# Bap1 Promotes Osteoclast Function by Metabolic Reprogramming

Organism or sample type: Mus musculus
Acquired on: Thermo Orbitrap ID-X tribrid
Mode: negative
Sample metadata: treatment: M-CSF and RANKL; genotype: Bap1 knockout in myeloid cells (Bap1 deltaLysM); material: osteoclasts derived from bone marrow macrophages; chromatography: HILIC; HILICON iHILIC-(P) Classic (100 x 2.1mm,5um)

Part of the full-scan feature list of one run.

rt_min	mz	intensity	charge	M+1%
9.90	137.941	1.3e3	-	-
9.93	96.977	6.4e3	-	-
9.93	90.971	3.9e3	-	-
9.96	88.004	9.8e3	-	-
10.00	100.986	1.6e4	-	-
10.00	101.024	1.6e4	-	-
10.00	144.975	1.3e4	-	-
10.00	115.051	1.1e4	-	-
10.00	114.936	4.9e3	-	-
10.00	236.931	2.5e3	-	-
10.00	159.114	1.5e3	-	-
10.00	111.045	1.5e3	-	-
10.00	410.859	1.4e3	-	-
10.00	113.989	1.3e3	-	-
10.03	130.087	2.1e4	-	-
10.03	147.030	3.7e3	-	-
10.03	255.225	1.3e3	-	-
10.06	173.496	4.6e3	-	-
10.06	505.981	1.9e3	-	-
10.06	443.274	1.5e3	-	-
10.06	255.241	1.2e3	-	-
10.09	116.928	1.9e4	-	-
10.12	126.905	1.1e4	-	-
10.12	97.041	9.0e3	-	-
10.12	274.887	1.3e3	-	-
10.16	194.906	2.0e4	-	-
10.16	96.960	1.0e4	-	-
10.16	235.954	5.8e3	-	-
10.16	526.886	3.7e3	-	-
10.16	570.849	2.5e3	-	-
10.19	99.020	2.3e4	-	-
10.19	166.054	1.4e4	-	-
10.19	141.021	3.7e3	-	-
10.19	133.052	1.7e3	-	-
10.19	145.041	1.6e3	-	-
10.19	170.046	1.2e3	-	-
10.19	192.911	1.2e3	-	-
10.22	126.056	2.1e3	-	-
10.22	165.041	1.4e3	-	-
10.25	99.020	2.0e4	-	-
10.25	78.959	7.8e3	-	-
10.25	218.899	2.6e3	-	-
10.25	141.030	2.2e3	-	-
10.25	167.046	1.5e3	-	-
10.25	179.056	1.3e3	-	-
10.28	96.960	1.8e4	-	-
10.28	612.803	1.9e3	-	-
10.32	158.925	2.7e4	-	-
10.32	260.874	2.1e4	-	-
10.32	240.896	8.7e3	-	-
10.32	436.837	6.5e3	-	-
10.32	282.856	3.2e3	-	-
10.32	478.793	1.9e3	-	-
10.32	648.869	1.6e3	-	-
10.32	480.802	1.6e3	-	-
10.35	87.009	1.6e4	-	-
10.35	116.928	1.2e4	-	-
10.35	323.146	8.5e3	1	13
10.35	82.041	8.5e3	-	-
10.35	238.887	4.5e3	-	-
10.35	458.819	3.5e3	-	-
10.35	414.857	3.4e3	-	-
10.35	590.820	1.9e3	-	-
10.35	342.316	1.9e3	-	-
10.35	162.056	1.3e3	-	-
10.38	436.839	5.7e3	-	-
10.38	74.994	3.2e3	-	-
10.41	116.035	1.6e4	-	-
10.41	92.025	5.6e3	-	-
10.41	132.057	2.0e3	-	-
10.41	213.150	1.5e3	-	-
10.44	145.098	2.4e4	1	6
10.44	86.975	8.1e3	-	-
10.44	365.026	3.4e3	-	-
10.44	151.061	1.6e3	-	-
10.44	169.062	1.4e3	-	-
10.44	154.942	1.4e3	-	-
10.44	254.221	1.4e3	-	-
10.44	144.020	1.3e3	-	-
10.44	194.046	1.3e3	-	-
10.48	343.044	4.8e3	-	-
10.48	106.041	4.7e3	-	-
10.48	372.890	2.6e3	-	-
10.48	133.052	1.7e3	-	-
10.48	159.031	1.4e3	-	-
10.48	163.051	1.3e3	-	-
10.51	92.022	6.1e3	-	-
10.51	155.083	1.5e3	-	-
10.51	83.026	1.3e3	-	-
10.54	91.030	1.5e4	-	-
10.54	97.041	9.1e3	-	-
10.54	394.885	6.9e3	-	-
10.54	147.030	4.3e3	-	-
10.54	570.848	2.4e3	-	-
10.54	156.041	1.8e3	-	-
10.54	374.878	1.7e3	-	-
10.54	151.043	1.5e3	-	-
10.54	68.996	1.5e3	-	-
10.54	410.859	1.4e3	-	-
10.57	96.977	6.4e3	-	-
